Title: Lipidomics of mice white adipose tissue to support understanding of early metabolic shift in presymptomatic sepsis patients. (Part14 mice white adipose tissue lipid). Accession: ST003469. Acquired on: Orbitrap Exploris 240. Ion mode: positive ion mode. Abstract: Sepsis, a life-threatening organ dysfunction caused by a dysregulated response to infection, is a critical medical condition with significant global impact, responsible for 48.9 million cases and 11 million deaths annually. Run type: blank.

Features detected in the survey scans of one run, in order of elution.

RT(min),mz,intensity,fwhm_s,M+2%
15.00,926.687,8.2e4,15,-
15.00,529.415,5.2e4,10,-
15.00,413.266,5.1e4,6,-
15.01,720.874,1.4e5,31,-
15.01,700.663,1.1e5,5,-
15.01,803.589,8.2e4,3,-
15.01,236.168,7.4e4,20,-
15.01,672.526,7.4e4,18,-
15.02,806.593,8.7e4,20,-
15.02,609.381,8.1e4,28,-
15.02,820.500,7.9e4,81,-
15.02,746.560,7.3e4,5,-
15.02,305.303,7.1e4,10,-
15.02,363.310,5.9e4,5,-
15.02,402.358,5.2e4,3,-
15.03,779.246,1.2e5,11,-
15.03,463.131,8.2e4,43,-
15.03,798.595,6.8e4,6,-
15.03,568.348,6.6e4,20,-
15.03,251.185,6.6e4,18,-
15.03,527.402,5.5e4,8,-
15.03,686.203,4.8e4,6,-
15.05,653.407,8.5e4,22,-
15.06,868.646,1.1e5,26,-
15.06,911.665,1.0e5,10,-
15.06,760.644,9.0e4,3,-
15.06,710.520,5.9e4,5,-
15.06,709.023,5.5e4,6,-
15.06,824.733,5.3e4,7,-
15.06,758.560,5.3e4,5,-
15.06,736.586,5.2e4,14,-
15.07,426.343,1.3e5,456,-
15.07,875.650,1.2e5,5,-
15.07,796.702,9.7e4,11,-
15.07,607.458,8.8e4,13,-
15.07,927.688,7.4e4,12,-
15.07,685.203,7.0e4,10,-
15.07,391.284,6.8e4,82,-
15.07,964.854,6.7e4,7,-
15.07,557.348,6.7e4,5,-
15.07,920.557,5.8e4,7,-
15.07,579.362,5.6e4,12,-
15.08,761.676,8.1e4,5,-
15.08,909.555,6.0e4,8,-
15.09,796.417,7.8e4,7,-
15.09,623.803,7.5e4,7,-
15.09,571.430,7.0e4,7,-
15.09,670.242,6.5e4,5,-
15.09,734.527,6.5e4,7,-
15.09,1336.414,6.4e4,3,-
15.09,772.591,5.9e4,5,-
15.09,636.980,5.9e4,3,-
15.09,745.456,5.9e4,11,-
15.09,257.197,5.0e4,7,-
15.10,775.067,8.3e4,9,-
15.10,1042.770,7.1e4,9,-
15.10,485.388,5.5e4,7,-
15.11,920.311,1.9e5,5,63
15.11,818.593,9.7e4,9,-
15.11,652.661,8.1e4,18,-
15.11,1040.632,6.9e4,11,-
15.11,672.491,6.2e4,14,-
15.11,853.766,5.9e4,5,-
15.11,357.927,5.7e4,10,-
15.11,535.837,5.6e4,5,-
15.12,776.473,7.5e4,28,-
15.12,719.538,6.5e4,6,-
15.12,666.686,6.2e4,6,-
15.12,497.424,6.0e4,78,-
15.12,371.979,5.5e4,9,-
15.13,696.686,1.1e5,10,-
15.13,659.481,9.0e4,32,-
15.13,643.151,7.3e4,10,-
15.13,743.634,6.7e4,11,-
15.13,985.231,6.6e4,49,-
15.13,642.603,6.4e4,14,-
15.13,665.461,5.9e4,60,-
15.13,701.860,5.7e4,9,-
15.14,796.582,9.2e4,10,-
15.14,933.693,8.9e4,19,-
15.14,791.588,8.4e4,9,-
15.14,743.046,6.8e4,11,-
15.15,758.222,1.0e5,9,-
15.15,648.562,7.3e4,5,-
15.15,849.628,6.3e4,5,-
15.15,914.347,5.6e4,3,-
15.15,614.450,5.0e4,11,-
15.17,757.556,1.2e5,9,-
15.17,798.262,1.1e5,13,-
15.17,695.022,9.0e4,25,-
15.17,551.345,7.8e4,5,-
15.17,726.532,6.9e4,7,-
15.17,847.620,6.6e4,9,-
15.17,674.504,5.1e4,10,-
15.18,778.915,1.2e5,18,-
15.18,363.310,7.9e4,5,-
15.18,996.604,7.4e4,61,-
15.18,898.669,6.8e4,5,-
15.18,624.137,5.7e4,5,-
15.18,604.456,5.6e4,16,-
